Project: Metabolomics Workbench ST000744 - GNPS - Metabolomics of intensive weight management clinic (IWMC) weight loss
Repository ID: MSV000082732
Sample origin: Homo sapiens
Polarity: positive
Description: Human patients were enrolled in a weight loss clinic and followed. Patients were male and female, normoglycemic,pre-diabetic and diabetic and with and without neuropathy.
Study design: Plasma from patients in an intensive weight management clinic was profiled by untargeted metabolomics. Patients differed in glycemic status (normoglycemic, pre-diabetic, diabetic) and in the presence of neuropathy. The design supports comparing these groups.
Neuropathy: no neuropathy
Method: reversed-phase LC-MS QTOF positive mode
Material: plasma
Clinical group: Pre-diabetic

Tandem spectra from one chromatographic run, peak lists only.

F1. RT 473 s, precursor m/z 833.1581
833.1625 100
824.6735 4
816.6777 6
804.1276 3
803.6074 3
775.5801 3
774.6410 3
774.5908 16
774.5490 19
774.5148 6
774.5029 4
773.5237 5
692.6340 4
692.5950 3
650.5786 12
650.5217 11
649.5474 3
630.6061 9
613.6012 3
612.6089 6
484.2849 3
473.3678 7
473.3518 3
472.3758 3
472.3409 5
361.2723 4
361.2562 3
184.0724 33

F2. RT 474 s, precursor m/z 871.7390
813.6857 100
184.0720 14

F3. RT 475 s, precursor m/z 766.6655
766.6594 100
749.4954 1
707.5114 1
625.5288 2
604.6300 1
604.6075 1
604.5901 2
588.6211 4
586.6013 1
581.5320 9
577.5281 1
282.2714 1
264.2668 8
252.2621 1
236.2339 6
184.0742 6
125.0000 1

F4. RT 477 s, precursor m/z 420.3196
420.3216 100
411.3234 13
411.3047 10
385.3578 11
385.3378 2
367.3280 3
325.0547 5
325.0334 3
313.0044 4
281.0153 4
276.1740 4
264.2784 4
264.2640 8
222.0213 18
162.9473 19
150.0200 1
149.0276 6
149.0173 3
71.0877 3

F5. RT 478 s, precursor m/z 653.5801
653.5872 100
635.6446 5
635.6078 21
618.5273 14
617.6133 16
595.6130 2
595.5889 2
577.5639 14
338.2807 4
337.2802 3
265.2622 2
264.2669 4
88.1113 6
60.0684 2
60.0613 3
59.0626 42

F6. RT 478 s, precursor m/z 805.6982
805.6990 100
803.1642 1
803.1182 1
801.7017 1
801.6489 1
787.6942 2
762.5625 1
746.5089 1
746.4831 1
622.4953 1
415.2783 1
415.2587 1
414.2774 1
413.2646 1
187.0822 1
186.0764 5
185.0776 5
184.0730 10
143.1545 1

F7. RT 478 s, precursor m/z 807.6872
807.6943 100
748.6187 19
748.4808 1
666.6086 1
624.6302 5
624.6036 1
624.5566 1
594.6106 1
184.0739 3

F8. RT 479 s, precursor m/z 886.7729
886.7740 100
845.6658 1
828.6954 22
827.5806 3
826.6756 5
826.6587 2
825.7144 1
823.6959 1
815.7143 3
801.6998 6
742.5657 1
703.6119 1
198.0919 1
184.0720 4
86.0965 3

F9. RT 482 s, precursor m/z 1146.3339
1146.3324 100
1142.7893 2
1111.3204 3
1111.2924 7
1111.2446 2
1088.7821 3
1086.5780 6
868.4199 5
867.4427 3
836.1984 3
836.1658 3
836.1168 3
835.7047 2
835.6841 2
824.6871 11
823.6772 10
764.5845 6
519.1315 2
503.1198 3
445.1209 10
429.1065 4
429.0844 12
415.0444 2
371.1118 9
371.0994 4
355.0725 12
341.0169 2
281.0517 3

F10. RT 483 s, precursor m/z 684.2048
684.2065 100
667.4887 1
667.4655 2
666.6523 1
666.6394 1
649.5687 1
643.2962 2
489.0686 1
474.9973 1
429.0894 20
400.9883 2
355.0707 9
341.0162 15
324.9845 1
295.1044 1
281.0482 3
267.0025 1
221.0825 5
207.0291 2

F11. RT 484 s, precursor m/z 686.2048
686.2059 78
431.0878 11
430.0952 4
429.0918 4
391.2838 100
355.0674 3
343.0135 5
279.1592 35
205.0871 9
167.0323 7
149.0231 24

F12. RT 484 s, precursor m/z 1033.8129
1033.8198 66
643.5314 100
642.5786 14
413.2687 28

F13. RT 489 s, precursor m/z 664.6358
647.5612 25
646.6132 65
629.5526 100
628.6026 17
616.6085 3
608.3987 27
607.3865 5
552.3292 22
551.3270 6
496.2704 20
495.2663 9
440.2038 6
439.2058 3
367.3214 24
365.3054 21
339.2893 26
337.2757 22
264.2689 16

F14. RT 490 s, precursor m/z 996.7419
996.7452 75
938.7324 39
936.7039 9
936.6572 100
914.6744 5
877.5949 5
838.6873 13
837.6698 9
833.5761 7
815.7175 14
720.5762 10

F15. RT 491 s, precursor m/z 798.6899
798.6951 100
780.6765 100
780.5643 10
759.5646 12
739.5714 14
739.5459 10
657.6183 5
636.6573 5
636.6217 4
618.6571 4
618.6170 46
600.6003 25
391.2866 27
264.2671 18
250.2532 7
185.0798 4
184.0735 36
149.0221 7

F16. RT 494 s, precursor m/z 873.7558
873.7582 23
815.7032 100
184.0726 13

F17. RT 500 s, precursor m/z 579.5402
579.5369 68
301.1419 100

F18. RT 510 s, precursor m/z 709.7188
709.7177 100
622.6121 5
607.5968 1
606.5917 1
604.6008 11
586.6019 2
574.5786 1
236.2379 2
88.1123 23
86.0727 1
59.0622 1

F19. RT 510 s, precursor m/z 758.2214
758.2241 100
755.8127 1
503.1100 14
429.0910 8
415.0354 5
355.0717 5
341.0187 7
326.9659 1
295.1016 1
281.0518 15
266.9973 1
221.0831 3
207.0317 1
184.0730 7
147.0643 2

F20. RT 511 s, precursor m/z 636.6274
636.6346 78
619.5261 3
618.6198 100
600.6078 7
296.2952 5
278.2853 22
266.2850 6
264.2711 6

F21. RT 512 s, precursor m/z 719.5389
719.5467 100
701.5401 5
632.6315 17
617.1937 3
614.6191 3
607.4839 2
575.4570 2
441.2860 3
340.2923 6
339.2944 3
301.1441 2
283.2847 3
282.2831 3
282.2707 2
266.2760 2
88.1119 44
71.0609 2

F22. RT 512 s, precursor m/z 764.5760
764.5761 100
704.5621 1
704.5190 1
663.4714 2
605.5660 1
579.5391 26
495.2577 1
385.2776 3
282.2793 4
184.0731 1
132.1371 1
102.1292 8

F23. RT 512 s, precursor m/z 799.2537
799.2570 100
781.6566 3
740.4933 4
670.6351 4
658.6473 3
636.6118 3
463.3755 6
408.3114 3
392.2887 25
391.2798 22
338.2761 5
337.2813 11
279.1674 4
184.0743 34
149.0237 7
59.0605 7

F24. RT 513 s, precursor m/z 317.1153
317.1166 100
299.1656 2
282.2513 2
258.2525 1
257.9731 1
257.2634 3
257.1373 1
256.9646 14
254.9815 1
239.1411 1
102.1284 1
98.9748 2
59.0658 1

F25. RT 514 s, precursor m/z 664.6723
664.6697 100
647.6752 1
647.5441 2
646.6436 23
644.6455 1
629.5601 1
629.5320 2
628.6337 2
608.3946 15
607.3939 2
606.6215 2
552.3325 13
551.3275 3
496.2720 11
495.2715 4
440.2035 3
439.2023 2
384.1491 1
297.2993 1
280.2921 2
279.2892 4
278.2855 3
59.0625 8

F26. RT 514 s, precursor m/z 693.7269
693.7267 100
676.6727 1
676.6094 3
676.5600 2
675.6663 5
658.5899 9
657.6354 1
634.6508 1
630.6469 3
630.6160 3
606.6534 2
606.6218 7
579.5400 4
415.2750 13
414.2700 17
413.2643 8
396.3585 2
395.3553 3
394.3376 1
340.3619 1
339.2937 2
337.2783 4
303.1499 2
302.1409 4
301.1489 5
266.2822 2
262.2490 1
88.1119 23

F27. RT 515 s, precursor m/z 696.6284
696.6340 100
679.5615 4
678.6932 1
661.5959 1
581.5418 23
580.5279 1
579.5381 3
381.3084 1
369.3533 18
311.2228 2
293.2160 2
59.0632 2

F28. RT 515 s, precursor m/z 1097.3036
1097.3043 100
1037.7119 3
1037.6254 1
1037.5768 1
1037.5154 1
1035.5455 1
1035.3457 2
1034.7281 1
993.5446 1
865.7136 2
837.7065 2
707.6241 1
59.0622 2

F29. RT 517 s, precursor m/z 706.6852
706.6857 100
689.6815 1
689.5905 2
671.5887 2
671.5568 1
648.6232 4
630.6642 1
630.6423 1
630.6016 3
629.5432 1
601.5363 2
573.4798 1
547.4740 11
461.3671 3
433.3422 6
411.3595 1
411.3390 1
409.3231 2
407.3209 1
385.3487 15
370.3564 1
367.3440 3
339.2865 3
337.2779 2
333.2831 2
184.0801 1
71.0610 1
59.0623 8

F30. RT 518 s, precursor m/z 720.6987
720.7017 100
703.5713 4
703.5468 2
703.4894 1
685.7125 1
662.6481 1
644.6528 1
644.6189 1
619.6160 2
579.5768 1
579.5366 13
369.3593 1
369.3416 1
313.1417 1
184.0752 2
88.1123 2
59.0623 4

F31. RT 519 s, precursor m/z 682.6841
682.6831 100
665.4594 78
658.6056 3
637.6317 3
620.6368 3
619.6438 2
619.6191 4
619.6051 3
609.4028 17
608.4000 4
553.3373 10
552.3409 3
497.2760 8
496.2640 3
369.3506 5
265.2708 2
59.0619 7

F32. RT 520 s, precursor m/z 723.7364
723.7348 100
706.4979 1
688.5753 1
663.4566 10
636.6270 6
618.6191 14
607.3943 3
600.6107 1
551.3322 2
495.2757 1
370.3567 7
369.3541 6
264.2673 2
88.1123 21

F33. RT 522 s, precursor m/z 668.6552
668.6461 100
651.6191 1
650.6494 28
633.5821 1
632.6428 2
412.3784 2
369.3414 2
368.3850 2
318.3073 2
300.2856 2
297.2766 1
282.2805 3
265.2633 2
264.2654 2

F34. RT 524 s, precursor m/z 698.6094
698.6191 100
681.5700 9
681.4742 3
663.5731 9
645.5633 3
371.3600 14
370.3529 17
369.3503 79
312.2205 3
273.2561 3

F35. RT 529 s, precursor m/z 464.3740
464.3809 100
447.3199 4
447.2888 4
447.1340 6
429.2571 3
429.0831 2
343.0146 3
341.0146 5
301.1398 5
74.0968 62

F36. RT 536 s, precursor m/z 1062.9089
1062.9045 56
672.6274 100
413.2680 12

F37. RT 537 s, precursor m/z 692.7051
692.7045 100
674.6594 1
657.5780 1
634.6576 1
634.6357 1
601.5217 1
414.2703 26
413.2660 16
302.1457 5
301.1411 8
59.0623 8

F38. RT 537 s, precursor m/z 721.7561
721.7515 100
686.6192 1
634.6544 10
616.6494 1
616.6213 1
580.5488 3
451.2227 1
397.2741 2
370.3568 4
369.3558 3
266.2805 1
88.1121 23
59.0622 4

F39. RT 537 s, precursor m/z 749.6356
732.6314 35
732.5970 69
732.5054 28
731.7170 35
709.3998 82
709.3585 20
701.5909 47
689.6526 27
650.6522 26
643.6632 19
632.6310 55
632.6007 19
616.1667 89
433.3531 32
432.3615 27
385.2876 15
264.2818 26
185.0827 17
184.0759 24
88.1098 43
86.0711 28
59.0620 100

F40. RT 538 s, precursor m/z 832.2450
832.2433 100
773.5161 3
649.5201 2
601.5134 1
577.1265 1
503.1111 4
429.0874 3
415.0401 2
400.9868 1
355.0695 22
341.0207 2
295.1068 1
281.0515 6
266.9995 1
221.0843 3
207.0321 1
184.0746 1
147.0658 1

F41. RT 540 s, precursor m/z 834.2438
834.2455 100
817.6882 6
775.5562 5
775.5070 5
774.5971 3
683.5764 3
651.5524 4
589.4867 4
575.5104 4
575.4808 2
563.4742 3
561.4688 3
561.4463 8
549.4953 3
547.4774 5
537.4471 7
535.4556 4
523.4644 3
505.1045 4
430.0980 2
357.0702 7
356.0821 3
356.0606 2
355.0784 8
281.0483 5
268.9949 2
221.0802 2
184.0725 12

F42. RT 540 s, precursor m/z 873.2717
873.2812 84
856.7489 11
856.7045 24
856.5589 9
815.7068 12
813.5771 19
786.5948 100
724.3307 8
716.7798 4
613.4582 7
600.5062 7
576.4788 5
575.5032 5
573.5168 8
573.4751 4
184.0719 26
59.0607 9

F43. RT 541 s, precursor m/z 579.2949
579.2944 18
301.1420 100

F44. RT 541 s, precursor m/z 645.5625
645.5679 100
627.6324 5
627.6106 8
369.3529 75
367.3354 10
277.2208 9
243.2094 2
215.1771 2
161.1291 5
149.1308 3
147.1145 2
135.1207 4

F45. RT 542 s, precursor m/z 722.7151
722.7165 100
720.4286 1
720.3866 1
705.5099 1
705.4764 2
704.6879 1
664.6509 1
646.6491 3
575.5121 1
561.4766 1
547.4846 1
463.3687 1
449.3552 1
425.3631 1
423.3774 1
291.2241 1
88.1141 1
59.0620 7

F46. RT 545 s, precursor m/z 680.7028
680.6991 48
663.4532 100
607.3898 31
551.3292 19
495.2652 16
439.2069 3
59.0624 3

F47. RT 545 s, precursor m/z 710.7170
710.7220 100
708.3673 3
693.6215 2
693.5806 1
675.6293 3
652.6600 4
647.6558 5
623.6512 5
605.6495 2
549.4909 13
521.4598 31
493.4237 37
467.4353 1
467.4024 11
465.3911 26
439.3754 15
437.3638 14
411.3638 4
411.3415 8
88.1126 7
59.0617 6

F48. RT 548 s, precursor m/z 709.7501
709.7580 100
692.6948 2
692.6417 2
692.6075 2
691.6649 1
674.6276 5
674.5875 3
649.8356 1
649.6149 2
646.6459 3
622.6836 1
622.6500 7
622.6138 1
604.6295 2
585.8729 2
550.4995 1
549.4861 1
437.3680 1
431.2413 1
429.3740 8
410.3689 3
409.3679 3
372.3652 2
371.3621 3
370.3452 2
339.2947 3
88.1123 30
59.0637 2

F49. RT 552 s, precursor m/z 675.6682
675.6677 9
658.6418 7
642.6704 14
642.2942 5
640.6306 100
360.3532 30

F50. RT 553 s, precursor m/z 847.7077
830.7338 84
829.7758 5
829.7454 7
829.6833 22
812.7231 10
812.6668 5
787.6088 15
787.5739 18
760.6068 19
760.5716 5
744.6432 6
680.6344 100
662.6142 6
640.6102 4
602.5315 6
601.4995 6
590.4682 4
576.5070 4
574.4804 17
573.4941 10
552.5297 5
552.4998 25
551.4945 7
550.5039 7
547.4697 8
189.0177 6
184.0734 10
59.0616 10

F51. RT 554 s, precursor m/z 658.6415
658.6498 26
640.6312 100
360.3527 14
